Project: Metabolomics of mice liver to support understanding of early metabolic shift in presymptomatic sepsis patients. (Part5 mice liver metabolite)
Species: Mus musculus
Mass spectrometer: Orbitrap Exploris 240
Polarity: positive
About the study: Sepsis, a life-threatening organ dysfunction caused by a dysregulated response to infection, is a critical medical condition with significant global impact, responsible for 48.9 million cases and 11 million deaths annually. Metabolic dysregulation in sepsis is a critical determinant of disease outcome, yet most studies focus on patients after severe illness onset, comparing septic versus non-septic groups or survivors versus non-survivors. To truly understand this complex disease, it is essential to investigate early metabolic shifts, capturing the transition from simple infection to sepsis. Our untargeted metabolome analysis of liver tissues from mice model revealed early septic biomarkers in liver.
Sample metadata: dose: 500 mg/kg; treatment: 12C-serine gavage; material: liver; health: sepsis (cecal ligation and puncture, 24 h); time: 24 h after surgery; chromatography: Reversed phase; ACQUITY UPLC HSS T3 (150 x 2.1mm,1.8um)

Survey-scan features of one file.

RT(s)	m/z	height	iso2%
578	848.516	1.2e6	14
578	452.280	2.0e5	-
578	768.478	1.8e5	-
579	804.490	1.3e6	-
579	422.311	1.2e6	-
579	387.274	2.1e5	-
579	518.324	1.4e5	-
580	760.463	1.3e6	13
580	405.285	8.5e5	-
580	375.290	5.3e5	-
580	298.347	1.4e5	-
580	674.417	1.2e5	-
580	203.128	1.5e6	-
580	185.117	9.0e5	-
580	231.159	7.7e5	-
580	593.442	2.5e5	-
580	139.112	2.5e5	-
581	716.437	1.3e6	14
581	397.304	3.1e5	-
581	325.178	2.6e5	-
581	227.164	2.1e5	-
581	199.133	1.9e5	-
582	672.411	1.0e6	-
582	301.216	1.4e5	-
582	557.414	1.4e5	-
583	628.385	7.4e5	-
583	318.264	5.3e5	-
583	441.329	1.3e5	-
583	203.081	1.3e5	-
584	310.208	3.7e5	-
584	584.358	6.0e5	-
584	372.347	4.2e5	-
584	540.332	3.4e5	-
584	496.306	2.2e5	-
584	394.330	2.1e5	-
584	177.112	1.7e5	-
585	444.362	4.2e5	-
585	449.317	1.6e5	-
586	343.295	2.3e5	-
588	267.194	1.7e5	-
588	406.121	2.0e5	-
589	227.201	2.8e5	-
589	535.400	1.5e5	-
590	209.190	1.5e5	-
591	383.141	2.1e5	-
592	214.217	2.2e5	-
593	301.237	1.6e5	-
594	494.324	4.4e5	-
594	343.332	6.5e5	-
595	289.237	2.1e5	-
595	311.220	1.4e5	-
596	571.429	2.3e5	-
597	285.242	3.8e5	-
597	243.195	1.7e5	-
597	356.352	1.6e5	-
597	614.448	1.3e5	-
598	570.421	1.8e5	-
598	329.211	1.7e5	-
598	115.039	1.3e5	-
598	590.322	3.0e5	-
598	526.395	1.7e5	-
598	281.247	1.3e5	-
599	371.101	4.5e5	-
599	445.120	4.0e5	-
599	480.157	4.0e5	-
599	297.082	3.2e5	-
599	223.064	2.7e5	-
599	167.055	2.2e5	-
600	481.158	2.1e5	-
600	438.342	1.5e5	-
601	549.416	2.1e5	-
602	566.322	4.7e5	-
602	358.241	1.7e5	-
602	687.244	2.4e5	-
603	272.258	1.3e6	-
603	353.230	3.4e5	-
603	502.293	2.5e5	-
603	367.252	1.9e5	-
603	400.342	1.4e5	-
604	294.240	3.3e5	-
604	609.380	1.4e5	-
606	549.918	1.4e5	-
608	360.362	1.7e5	-
609	228.232	9.7e5	-
609	250.214	1.6e5	-
611	321.240	1.4e5	-
612	485.811	7.8e5	-
612	299.258	7.2e5	-
612	313.274	4.7e5	-
612	503.822	3.8e5	-
612	471.796	2.3e5	-
612	483.817	1.7e5	-
612	507.794	1.5e5	-
615	320.316	2.0e5	-
615	527.403	1.7e5	-
615	303.289	1.5e5	-
615	261.242	6.1e5	-
616	568.340	5.1e5	-
617	363.172	7.6e5	-
617	385.154	3.9e5	-
617	394.214	1.6e5	-
617	326.269	1.3e5	-
617	311.295	1.3e5	-
617	194.115	4.4e5	-
617	305.269	1.6e5	-
619	283.263	4.5e5	-
619	325.235	1.8e5	-
621	544.340	5.3e5	-
621	370.295	2.2e5	-
624	570.356	2.4e5	-
626	441.330	1.4e5	-
627	364.342	4.6e5	-
627	471.236	4.2e5	-
627	444.299	3.6e5	-
627	449.254	2.9e5	-
627	487.211	1.7e5	-
627	347.315	1.4e5	-
627	505.390	1.4e5	-
628	371.101	5.4e5	17
631	228.232	3.8e5	-
631	701.409	1.3e5	-
632	314.269	1.5e5	-
632	689.525	1.3e5	-
634	279.232	1.8e5	-
635	600.468	5.3e5	-
635	515.263	2.7e5	-
635	488.325	6.5e5	-
635	408.368	5.7e5	-
635	493.281	2.6e5	-
636	379.238	4.9e5	-
636	250.086	3.0e5	-
636	241.216	2.1e5	-
636	362.212	1.5e5	-
637	546.356	9.0e5	-
638	512.416	6.3e5	-
639	303.253	9.5e5	-
639	172.133	8.8e5	-
639	285.242	7.8e5	-
639	194.115	6.8e5	-
639	155.107	5.4e5	-
639	188.128	2.9e5	-
639	173.117	2.8e5	-
639	125.096	1.5e5	-
639	341.209	2.0e5	-
639	352.246	1.7e5	-
642	452.395	6.9e5	-
642	732.548	2.0e5	-
642	457.350	1.6e5	-
643	532.352	7.0e5	-
643	261.221	2.0e5	-
643	727.451	1.9e5	-
643	705.437	2.7e5	-
644	688.521	3.1e5	-
644	401.338	1.7e5	-
644	644.495	4.3e5	-
645	683.424	3.7e5	-
647	661.411	4.9e5	-
647	368.425	3.6e5	-
648	556.442	5.8e5	-
649	639.398	6.4e5	-
649	576.378	2.7e5	-
650	496.421	6.7e5	-
650	513.419	2.1e5	-
651	617.385	7.3e5	-
652	468.390	5.2e5	-
652	281.247	1.5e5	-
652	595.372	8.9e5	-
652	336.326	3.4e5	-
652	672.490	1.6e5	-
653	424.363	3.5e5	-
654	463.343	1.9e5	-
655	573.359	8.9e5	-
655	441.330	2.1e5	-
656	620.404	2.2e5	-
656	551.345	9.4e5	-
656	540.447	3.8e5	-
656	820.599	1.3e5	-
657	294.920	4.7e5	-
657	507.794	3.8e5	-
658	399.359	4.5e5	-
658	584.438	2.6e5	-
658	776.573	2.0e5	-
659	529.332	7.9e5	-
659	468.289	1.6e5	-
660	732.548	3.7e5	-
661	507.319	6.0e5	-
661	540.410	2.5e5	-
661	584.473	2.1e5	-
661	237.221	2.1e5	-
662	688.521	4.9e5	-
662	255.232	3.3e5	-
662	253.214	6.9e5	-
663	485.306	3.9e5	-
663	952.578	2.4e5	-
664	644.495	6.7e5	-
664	496.385	2.1e5	-
665	600.468	8.7e5	-
665	294.920	5.6e5	-
665	507.793	3.8e5	-
665	521.773	3.5e5	-
